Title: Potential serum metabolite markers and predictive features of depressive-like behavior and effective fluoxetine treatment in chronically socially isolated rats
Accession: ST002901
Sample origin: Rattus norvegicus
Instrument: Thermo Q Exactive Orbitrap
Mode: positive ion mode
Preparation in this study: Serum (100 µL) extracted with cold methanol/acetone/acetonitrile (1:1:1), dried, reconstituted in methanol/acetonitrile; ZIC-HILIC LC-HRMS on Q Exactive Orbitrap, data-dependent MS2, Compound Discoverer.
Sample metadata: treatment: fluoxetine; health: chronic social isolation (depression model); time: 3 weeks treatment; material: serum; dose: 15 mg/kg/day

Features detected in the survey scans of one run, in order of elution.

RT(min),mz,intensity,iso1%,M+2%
14.40,76.0392,3.5e5,-,-
14.40,251.1107,1.3e5,-,-
14.46,229.1290,9.0e5,10,-
14.46,296.1266,1.8e5,-,-
14.46,273.0926,6.4e4,-,-
14.46,406.3281,2.3e4,-,-
14.51,104.1068,1.4e6,-,-
14.51,187.1437,5.2e5,-,-
14.51,133.1333,2.8e5,-,-
14.51,253.1994,1.0e5,-,-
14.51,142.1224,8.9e4,-,-
14.51,227.1748,7.3e4,-,-
14.51,209.1263,5.8e4,-,-
14.51,80.9478,5.5e4,-,-
14.57,123.0852,1.6e6,-,-
14.57,74.0963,1.4e6,-,-
14.57,150.0548,3.0e4,-,-
14.57,136.0479,3.0e4,-,-
14.57,413.2647,3.0e4,-,-
14.57,121.0839,2.6e4,-,-
14.57,134.0809,2.2e4,-,-
14.62,70.0651,2.4e5,-,-
14.62,107.9666,4.0e4,-,-
14.67,180.0862,4.6e5,-,-
14.67,162.0757,3.1e5,-,-
14.67,225.1316,2.0e5,-,-
14.67,255.1332,2.0e5,13,-
14.67,172.1077,1.8e5,-,-
14.67,202.0682,7.1e4,-,-
14.67,231.1695,6.2e4,-,-
14.67,146.0598,4.4e4,-,-
14.67,209.9456,2.9e4,-,-
14.67,145.0492,2.8e4,-,-
14.67,201.1019,2.5e4,-,-
14.73,199.1185,1.5e5,-,-
14.79,198.1233,1.1e6,-,-
14.79,220.1052,5.2e5,-,-
14.79,154.1335,2.9e5,-,-
14.79,212.1389,4.8e4,-,-
14.84,260.1597,2.8e5,-,-
14.84,266.1854,1.0e5,-,-
14.89,204.1470,1.6e5,-,-
14.89,158.1285,1.3e5,-,-
14.89,76.0756,6.8e4,-,-
14.89,226.0116,4.5e4,-,-
14.89,81.0469,4.0e4,-,-
14.89,198.0038,3.3e4,-,-
14.89,183.0095,3.1e4,-,-
14.89,247.1134,2.6e4,-,-
14.89,105.0697,2.4e4,-,-
14.89,113.9633,2.1e4,-,-
14.95,60.0558,4.3e5,-,-
14.95,70.0651,2.2e5,-,-
14.95,229.0790,7.9e4,-,-
14.95,114.5582,4.8e4,-,-
14.95,184.0564,2.7e4,-,-
14.95,95.0437,2.4e4,-,-
15.00,192.0614,6.0e5,5,-
15.00,120.0653,4.5e5,-,-
15.00,146.0808,3.5e5,-,-
15.00,94.0449,1.4e5,-,-
15.00,217.1541,1.1e5,-,-
15.00,170.0407,1.0e5,-,-
15.00,165.0672,4.5e4,-,-
15.00,404.1736,4.2e4,-,-
15.00,211.0559,3.3e4,-,-
15.00,221.0916,3.1e4,-,-
15.00,248.9826,2.7e4,-,-
15.00,222.0217,2.5e4,-,-
15.00,210.1122,2.4e4,-,-
15.00,112.0391,2.3e4,-,-
15.00,188.0914,2.3e4,-,-
15.06,83.0518,8.3e4,-,-
15.06,83.0688,7.2e4,-,-
15.06,86.0233,2.3e4,-,-
15.06,100.0789,2.3e4,-,-
15.11,165.0506,9.5e5,-,-
15.11,197.1030,7.1e5,-,-
15.11,123.0401,5.2e5,4,14
15.11,164.0665,4.2e5,4,-
15.11,219.0848,2.2e5,-,-
15.11,167.0481,1.3e5,-,-
15.11,206.1139,1.3e5,-,-
15.11,211.1186,1.2e5,-,-
15.11,110.0080,9.9e4,-,-
15.11,110.0711,9.2e4,-,-
15.11,247.1394,8.4e4,-,-
15.11,124.0410,5.4e4,-,-
15.11,169.0454,5.0e4,-,-
15.11,141.0505,4.7e4,-,-
15.11,152.0815,3.7e4,-,-
15.11,124.0237,3.7e4,-,-
15.11,271.1031,3.6e4,-,-
15.11,211.0671,2.9e4,-,-
15.11,235.0893,2.2e4,-,-
15.11,118.0790,2.2e4,-,-
15.17,276.1546,2.1e5,-,-
15.17,180.0863,1.7e5,-,-
15.17,288.2022,8.3e4,-,-
15.17,228.0968,3.9e4,-,-
15.17,119.0602,2.1e4,-,-
15.17,205.0968,2.1e4,-,-
15.22,240.1698,6.9e4,-,-
15.27,225.1228,3.3e5,-,-
15.27,223.0742,2.0e5,-,-
15.27,219.1334,1.7e5,-,-
15.27,317.1810,1.6e5,-,-
15.27,83.0558,1.3e5,-,-
15.27,288.1181,1.1e5,-,-
15.27,166.0510,1.0e5,-,-
15.27,296.1152,5.4e4,-,-
15.27,143.0812,4.0e4,-,-
15.33,130.0860,1.0e6,-,-
15.33,241.0304,8.2e5,-,-
15.33,143.1176,7.5e5,-,-
15.33,245.0374,4.6e5,-,-
15.33,249.0445,4.0e5,-,-
15.33,216.1450,3.6e5,-,-
15.33,210.1207,3.5e5,-,-
15.33,279.6852,2.3e5,31,-
15.33,108.5761,1.1e5,-,-
15.33,239.1382,1.1e5,-,-
15.33,232.1026,9.9e4,-,-
15.33,243.0261,7.7e4,-,-
15.33,197.1280,2.3e4,-,-
15.38,196.1531,8.8e5,-,-
15.38,84.0572,5.3e5,-,-
15.38,104.0704,3.5e5,-,-
15.38,152.0357,3.5e5,-,-
15.38,76.0392,2.8e5,-,-
15.38,188.1302,2.0e5,-,-
15.38,285.1185,1.8e5,-,-
15.38,203.1386,1.5e5,-,-
15.38,206.0769,9.8e4,-,-
15.38,194.0590,8.7e4,-,-
15.38,193.0618,6.0e4,-,-
15.38,166.0641,5.4e4,-,-
15.38,201.9905,3.1e4,-,-
15.38,202.1069,3.0e4,-,-
15.38,242.0750,2.7e4,-,-
15.38,177.9957,2.5e4,-,-
15.38,174.1122,2.5e4,-,-
15.38,154.0358,2.2e4,-,-
15.38,117.1020,2.1e4,-,-
15.44,168.0764,4.3e5,10,-
15.44,260.1961,6.6e4,-,-
15.44,244.1285,6.2e4,-,-
15.44,232.1649,5.5e4,-,-
15.44,166.0540,4.6e4,-,-
15.44,81.0472,4.2e4,-,-
15.44,94.5454,2.9e4,-,-
15.44,293.0084,2.1e4,-,-
15.49,259.1393,1.4e5,-,-
15.49,393.2966,6.8e4,-,-
15.55,288.2022,7.0e5,14,-
15.55,202.1545,7.9e4,-,-
15.55,250.1770,5.5e4,-,-
15.55,128.0618,3.0e4,-,-
15.55,413.2651,2.9e4,-,-
15.55,188.0914,2.5e4,-,-
15.55,136.0479,2.4e4,-,-
15.60,286.1752,2.3e5,14,-
15.60,189.0729,6.4e4,-,-
15.60,123.0804,3.1e4,-,-
15.60,198.1231,2.8e4,-,-
15.60,376.3197,2.7e4,-,-
15.60,178.9904,2.4e4,-,-
15.60,106.0860,2.3e4,-,-
15.66,246.1441,3.9e5,12,-
15.66,308.1518,7.3e4,-,-
15.66,196.1804,6.9e4,-,-
15.66,268.1260,3.8e4,-,-
15.66,118.1224,2.7e4,-,-
15.66,107.9666,2.6e4,-,-
15.66,137.9871,2.5e4,-,-
15.66,103.9550,2.3e4,-,-
15.66,254.0933,2.2e4,-,-
15.71,304.1606,5.1e5,-,-
15.76,210.1208,2.8e5,-,-
15.76,129.1019,1.9e5,-,-
15.76,170.1283,1.1e5,-,-
15.76,196.1050,8.4e4,-,-
15.76,171.1124,7.6e4,-,-
15.76,153.1019,6.5e4,-,-
15.76,172.1077,3.4e4,-,-
15.76,520.5071,3.3e4,-,-
15.76,100.0789,2.9e4,-,-
15.82,203.1386,9.6e5,8,-
15.82,205.1542,9.2e4,-,-
15.82,232.1285,4.6e4,-,-
15.82,307.1602,3.7e4,-,-
15.82,140.1067,3.6e4,-,-
15.82,142.9382,2.8e4,-,-
15.82,133.0632,2.4e4,-,-
15.87,104.0704,3.5e5,-,-
15.87,204.1338,3.0e5,-,-
15.87,205.1178,1.2e5,-,-
15.87,147.1125,6.7e4,-,-
15.87,164.9202,5.9e4,-,-
15.87,272.1597,3.8e4,-,-
